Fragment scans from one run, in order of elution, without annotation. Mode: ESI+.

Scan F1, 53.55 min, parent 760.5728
High, above 25% of base peak:
184.0405	185.0195
Mid, 5-25%:
186.0027

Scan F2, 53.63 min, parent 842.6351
High, above 25% of base peak:
657.7281
Mid, 5-25%:
183.9964	655.7209	656.7433	784.7410
Low, below 5%:
502.4691	572.5440	782.6848

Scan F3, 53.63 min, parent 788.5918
High, above 25% of base peak:
184.0733	185.0769	186.0777
Mid, 5-25%:
124.9998	187.0812
Low, below 5%:
127.0040

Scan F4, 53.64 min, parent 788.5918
High, above 25% of base peak:
184.0481	185.0160	186.0241
Low, below 5%:
187.0247

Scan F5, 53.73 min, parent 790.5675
High, above 25% of base peak:
605.6816	649.6524
Mid, 5-25%:
184.0478

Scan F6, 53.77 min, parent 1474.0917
High, above 25% of base peak:
690.6432	784.6968
Mid, 5-25%:
704.7346	798.7247	967.8690
Low, below 5%:
783.4833	873.7515	1415.1741

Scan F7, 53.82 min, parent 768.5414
High, above 25% of base peak:
184.0731
Mid, 5-25%:
146.9816	185.0767	627.5259
Low, below 5%:
95.0854	124.9997	186.0773	339.2899	340.2931	563.5025	585.4833

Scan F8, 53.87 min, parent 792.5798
High, above 25% of base peak:
184.0454
Mid, 5-25%:
185.0081	551.4951	650.7168	651.7017
Low, below 5%:
186.0317	550.4696	552.5082

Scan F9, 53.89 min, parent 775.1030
High, above 25% of base peak:
184.0289	387.3947	388.3393
Mid, 5-25%:
389.3284	390.3600	633.6882	756.6998	757.7678
Low, below 5%:
185.0468	634.6053	715.9335	716.6676

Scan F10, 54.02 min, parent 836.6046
High, above 25% of base peak:
184.0133
Mid, 5-25%:
184.9907	185.9923	651.7510

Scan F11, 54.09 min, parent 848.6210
High, above 25% of base peak:
183.9890	625.7070	788.5938
Mid, 5-25%:
566.2902	665.5964	745.5988	789.5121	790.6148
Low, below 5%:
185.0707	198.1226	413.4859	464.4016	538.5167	568.5293	605.7534	707.5147	830.5037

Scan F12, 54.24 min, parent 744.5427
High, above 25% of base peak:
603.6540
Mid, 5-25%:
184.0051	601.6656	602.7087

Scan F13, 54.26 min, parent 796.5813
High, above 25% of base peak:
184.0142
Mid, 5-25%:
502.4913	654.6774	655.6718	737.6327
Low, below 5%:
361.2971	504.4553	652.6179	653.6458	753.6043	764.7468

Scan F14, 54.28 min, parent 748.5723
High, above 25% of base peak:
184.0393
Mid, 5-25%:
185.0283	186.0350	364.3293	388.3188	390.3741	624.7361
Low, below 5%:
385.4179	623.7055	730.7872

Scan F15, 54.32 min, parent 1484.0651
High, above 25% of base peak:
601.6616	742.6376
Mid, 5-25%:
692.7294	693.7587	790.8544	791.8391	792.8025	805.8029	883.8007
Low, below 5%:
600.7260	626.9105	694.8309	738.7836	740.7222	748.4147	767.7926	768.7271	794.9036	908.8125	974.9343

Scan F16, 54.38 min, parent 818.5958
High, above 25% of base peak:
184.0093
Mid, 5-25%:
185.0057	186.0016	551.4345	552.4254	759.6440
Low, below 5%:
507.4856	550.4553

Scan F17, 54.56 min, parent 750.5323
High, above 25% of base peak:
364.3405	365.3405	366.3260	386.3245	387.3525	732.6667
Mid, 5-25%:
266.2773	385.3550	390.4646	731.7205
Low, below 5%:
184.0931	267.2949	285.3314

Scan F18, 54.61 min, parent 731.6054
High, above 25% of base peak:
184.0245
Mid, 5-25%:
266.2550	713.6899
Low, below 5%:
267.2578	606.5975

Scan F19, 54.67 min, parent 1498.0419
High, above 25% of base peak:
731.6979	732.7333	766.6984	767.7086	949.7625	950.8088
Mid, 5-25%:
780.7123	781.7263
Low, below 5%:
713.7402	714.8235	745.8029	746.8134	768.4597	915.8575	1439.1859

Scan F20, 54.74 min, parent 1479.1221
High, above 25% of base peak:
731.9692	732.7473	733.7474	746.7366	747.6900	748.9086	929.7976	930.7952	931.8318
Mid, 5-25%:
614.8604	758.7876	759.7096	760.8331	761.8153	766.8334	777.0275	819.8003	855.2909	872.9053	890.9164	915.9564	1461.4794

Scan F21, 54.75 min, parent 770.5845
High, above 25% of base peak:
184.0355	185.0310	727.6063
Mid, 5-25%:
186.0315	386.3132	505.3966	528.4767	529.4651	629.6472	647.6555
Low, below 5%:
187.0393	407.3472	487.3275	527.4548	728.2541

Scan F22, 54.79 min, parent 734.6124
High, above 25% of base peak:
184.0733
Mid, 5-25%:
185.0769	186.0777
Low, below 5%:
124.9998

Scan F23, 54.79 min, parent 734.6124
High, above 25% of base peak:
184.0450
Mid, 5-25%:
185.0130	186.0577	716.7586

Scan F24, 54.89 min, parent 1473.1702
High, above 25% of base peak:
731.7876	742.7646	925.8083
Mid, 5-25%:
756.7916
Low, below 5%:
713.7981	745.7963	914.9927

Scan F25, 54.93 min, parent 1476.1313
High, above 25% of base peak:
734.6102	742.6870
Mid, 5-25%:
732.7616	743.6882	744.6526	748.7045	756.6864	917.7012	925.7140	926.7531	927.7671	1417.1527
Low, below 5%:
731.7209	928.8363

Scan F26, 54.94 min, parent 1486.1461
High, above 25% of base peak:
742.7276	743.7336	744.7195
Mid, 5-25%:
756.7477	757.7477	758.7357	926.8247
Low, below 5%:
925.7787	927.9009	1427.2917

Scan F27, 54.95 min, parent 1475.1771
High, above 25% of base peak:
731.7532	732.7542	733.7268	742.7506	743.7422	744.7357	925.8198	926.8199	927.7788
Mid, 5-25%:
756.8040	757.8274	758.7830
Low, below 5%:
713.8271	714.8263	734.3637	745.6823	746.7694	915.7687	1416.3252

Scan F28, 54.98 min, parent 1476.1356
High, above 25% of base peak:
734.7372	735.7538	736.7250	742.7418	743.7472	744.7211
Mid, 5-25%:
748.7915	749.7371	750.7505	756.7552	757.7524	758.7818	918.7827	926.8433	1419.3186
Low, below 5%:
917.8661	919.9149	927.9156	1418.3344

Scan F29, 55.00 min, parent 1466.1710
High, above 25% of base peak:
731.7498	732.7585	734.7047	735.7101	917.8237	918.7600
Mid, 5-25%:
748.8046	749.7358	917.1517
Low, below 5%:
714.8317	745.8086	746.8589	837.8029	859.8163	915.8817	919.4865	1407.2719

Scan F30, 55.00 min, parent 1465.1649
High, above 25% of base peak:
731.6962	734.6641	917.7245
Mid, 5-25%:
748.6837
Low, below 5%:
713.8837	732.7620	745.7454	914.6896

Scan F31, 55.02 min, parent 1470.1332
High, above 25% of base peak:
734.7092	735.6897	736.6584
Mid, 5-25%:
748.7123	749.7050	750.7106	918.7620
Low, below 5%:
917.7749	919.7534	1410.2168	1411.2566

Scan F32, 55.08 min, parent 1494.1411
High, above 25% of base peak:
734.7681	760.7512
Mid, 5-25%:
735.7532	748.7805	761.7512	774.7585	917.8064	943.8254
Low, below 5%:
1435.2434

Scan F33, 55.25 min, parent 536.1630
High, above 25% of base peak:
149.0449	281.0512	299.0617	415.0371
Mid, 5-25%:
147.0657	167.0555	221.0844	223.0638	239.0951	326.9659	341.0179	344.9766	359.0288
Low, below 5%:
225.0428	355.0699	503.1080

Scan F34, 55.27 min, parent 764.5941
High, above 25% of base peak:
184.0731	185.0768	186.0775
Mid, 5-25%:
187.0812
Low, below 5%:
124.9997	146.9818

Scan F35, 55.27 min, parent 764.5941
High, above 25% of base peak:
184.0224	185.0409	186.0638	705.6334
Mid, 5-25%:
187.0417
Low, below 5%:
188.0783

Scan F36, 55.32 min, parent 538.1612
High, above 25% of base peak:
149.0448	151.0414	281.0511	282.0514	283.0482	299.0615	300.0621	301.0591	346.9739	417.0348
Mid, 5-25%:
147.0656	150.0440	167.0554	221.0843	223.0674	328.9629	343.0156	344.9760	345.9770	361.0261	415.0358	416.0368

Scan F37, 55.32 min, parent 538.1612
High, above 25% of base peak:
505.2534	521.2027
Mid, 5-25%:
281.1158	282.0993	283.1211
Low, below 5%:
299.0653	300.0855	301.0965	504.4181

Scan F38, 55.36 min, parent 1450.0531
High, above 25% of base peak:
364.2670	724.5715	725.5751	726.7000
Mid, 5-25%:
361.3908	365.4031	584.6476	585.6470	760.6699	947.1797	948.0072	948.9105
Low, below 5%:
366.4272	565.7731	583.6163	690.7628	707.8977	708.7132	716.8083	888.7081	945.9591	1390.8467

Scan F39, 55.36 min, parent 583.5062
High, above 25% of base peak:
279.3099
Mid, 5-25%:
203.1577	267.3192	269.3133	277.2661	285.2769	287.3098	491.5913	565.6506
Low, below 5%:
135.0931	149.0972	161.0835	171.1690	175.1326	185.1803	187.1669	201.2419	215.1500	241.2419	281.3131	297.3203	547.7111

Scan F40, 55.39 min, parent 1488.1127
High, above 25% of base peak:
744.7892	745.8561
Mid, 5-25%:
728.7535	742.8384	743.8577	746.8601	758.8777	759.7191	760.8295	829.9948	914.7201	927.4027	1051.1300
Low, below 5%:
731.9645	748.0969	757.8208	868.7279	909.8923	928.5016	943.6200	953.2487	1429.4741

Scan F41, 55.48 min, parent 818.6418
High, above 25% of base peak:
184.0189	677.6937
Mid, 5-25%:
552.4715	760.7188
Low, below 5%:
506.5377	526.5031	633.7853	759.6549

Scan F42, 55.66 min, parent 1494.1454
High, above 25% of base peak:
734.6750	735.6819	736.6715	760.7336	761.7604	762.7431
Mid, 5-25%:
748.8057	749.7286	750.8180	774.7963	775.7645	776.7112	918.7920	944.9149	1437.3164
Low, below 5%:
917.8048	919.8632	943.7358	945.7781	1436.2078

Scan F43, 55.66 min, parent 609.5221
High, above 25% of base peak:
269.3144	279.2910	285.2844	287.2807	305.3337	517.7133	591.7215
Mid, 5-25%:
135.0913	145.1259	161.1333	171.0603	175.1699	189.1815	199.2041	201.2082	203.1822	213.1786	267.2491	355.2142	451.5190	535.7316	573.6249

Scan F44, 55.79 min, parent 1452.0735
High, above 25% of base peak:
364.3704	390.3150	701.7586	702.6666	750.7155	751.7450	752.6667	973.9823
Mid, 5-25%:
338.4191	361.3181	365.3115	391.3067	609.8872	610.6462	700.8401	734.7662	750.0695	760.8871	761.7293	949.9432	950.9843	974.9619

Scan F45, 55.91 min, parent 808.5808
High, above 25% of base peak:
184.0113	749.6146	750.6525
Mid, 5-25%:
625.6503	748.6979
Low, below 5%:
184.9838	504.4582	550.5456	667.8091

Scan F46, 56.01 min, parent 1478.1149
High, above 25% of base peak:
716.7496	717.6355	718.7302	734.7404	735.7934	736.7654	742.8284	743.7633	744.7465	758.9344	760.8376	1419.2574
Mid, 5-25%:
387.4188	732.7594	751.7191	761.7668	762.6467	775.3999	776.8734	900.0581	926.9570	1000.3290

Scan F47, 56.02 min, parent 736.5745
High, above 25% of base peak:
184.0246	185.0277
Mid, 5-25%:
186.0354

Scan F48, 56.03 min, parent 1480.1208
High, above 25% of base peak:
719.9607	720.7609	734.7689	744.7524	745.8374	746.7633	760.8290	1421.2971
Mid, 5-25%:
716.6617	718.6768	734.1062	735.8015	737.0192	761.7593	762.8311	775.7480	786.6797	881.6735	901.6901	944.6599
Low, below 5%:
819.8413	945.4509

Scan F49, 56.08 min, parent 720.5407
High, above 25% of base peak:
184.0732	579.5262
Mid, 5-25%:
95.0853	577.5198	578.5217
Low, below 5%:
96.0888	97.1008	109.1012	121.1012	123.1168	135.1168	185.0760	239.2365	240.2416	265.2530	266.2553	309.3005

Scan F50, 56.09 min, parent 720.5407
High, above 25% of base peak:
579.6281
Mid, 5-25%:
577.6541	578.6591
Low, below 5%:
183.9739

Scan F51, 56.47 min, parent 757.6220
High, above 25% of base peak:
184.0629	616.7187
Mid, 5-25%:
697.7346	739.7825
Low, below 5%:
185.0274	615.7555	698.6693

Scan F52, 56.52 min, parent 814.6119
High, above 25% of base peak:
184.0732	185.0768	186.0776
Mid, 5-25%:
673.5161
Low, below 5%:
124.9997	164.0084	187.0809	651.5337

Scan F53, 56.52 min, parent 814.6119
High, above 25% of base peak:
183.9997	185.0170	186.0106
Mid, 5-25%:
673.6432	771.6241
Low, below 5%:
187.0281	527.5127	755.7343

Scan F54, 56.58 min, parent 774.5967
High, above 25% of base peak:
184.0257	390.3571
Mid, 5-25%:
339.3627	385.3509	649.6887	650.7052	730.6404	756.6730
Low, below 5%:
184.9284	392.4496	632.7198	633.6944	731.6478

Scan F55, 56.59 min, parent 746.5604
High, above 25% of base peak:
184.0038	605.6292
Mid, 5-25%:
184.9955	603.6240	604.6797	703.5698	728.7456
Low, below 5%:
727.8447

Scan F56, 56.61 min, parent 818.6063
High, above 25% of base peak:
184.0043	677.6795
Mid, 5-25%:
552.4644
Low, below 5%:
506.4701	633.7435	677.0427	758.6858	759.7066

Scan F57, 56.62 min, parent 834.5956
High, above 25% of base peak:
183.9828	774.6311	775.6284
Mid, 5-25%:
650.6651	651.6493	773.6922
Low, below 5%:
550.3820	649.6902

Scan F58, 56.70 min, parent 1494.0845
High, above 25% of base peak:
734.8030	735.7902	760.7253	761.7336
Mid, 5-25%:
627.7574	628.7325	726.8480	748.8983	749.8475	768.8514	769.7646	774.8395	775.8047	944.8755	1436.2875
Low, below 5%:
364.8434	727.9101	733.8501	762.5238	884.9435	918.0662	918.8713

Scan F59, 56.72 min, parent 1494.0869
High, above 25% of base peak:
734.7509	760.7307
Mid, 5-25%:
627.7341	734.1183	748.7566	768.8342	774.8566	917.8481	1435.4010
Low, below 5%:
706.7971	707.8373	726.6340	759.9351	786.6776	788.8298	943.9402

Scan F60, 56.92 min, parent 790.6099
High, above 25% of base peak:
184.0734	185.0770	186.0777	649.5175
Mid, 5-25%:
120.9662	164.0085	187.0813	627.5350	747.4939
Low, below 5%:
124.9999	341.3052

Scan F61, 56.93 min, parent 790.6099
High, above 25% of base peak:
183.9937	184.9933	649.6057	747.5856
Mid, 5-25%:
185.9914	667.6370
Low, below 5%:
187.0693

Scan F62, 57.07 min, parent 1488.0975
High, above 25% of base peak:
603.7771	744.8247
Mid, 5-25%:
718.7893	743.9002	770.8815
Low, below 5%:
719.6516	769.9193

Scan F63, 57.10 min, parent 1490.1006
High, above 25% of base peak:
603.6370	604.6264	605.6867	744.6216	745.6740	746.7433
Mid, 5-25%:
704.7501	718.6886	719.9517	734.7793	742.7278	743.7175	748.8785	756.6953	770.6241	771.8208	786.7395	787.8995	800.7849	969.7858	970.7456
Low, below 5%:
931.9006

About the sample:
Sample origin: Papio anubis
MS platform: LTQ Orbitrap Velos (Thermo Scientific)
Study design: Study of how moderate maternal nutrient restriction causing intrauterine growth restriction affects fetal baboon cardiac tissue. Lipidomics of fetal heart tissue was done, with fetuses from control-fed or 70% diet-restricted mothers.
Material: fetal cardiac tissue
Study: MetaboLights MTBLS426 - GNPS Sexual dimorphism in the fetal cardiac response to maternal nutrient restriction.
MassIVE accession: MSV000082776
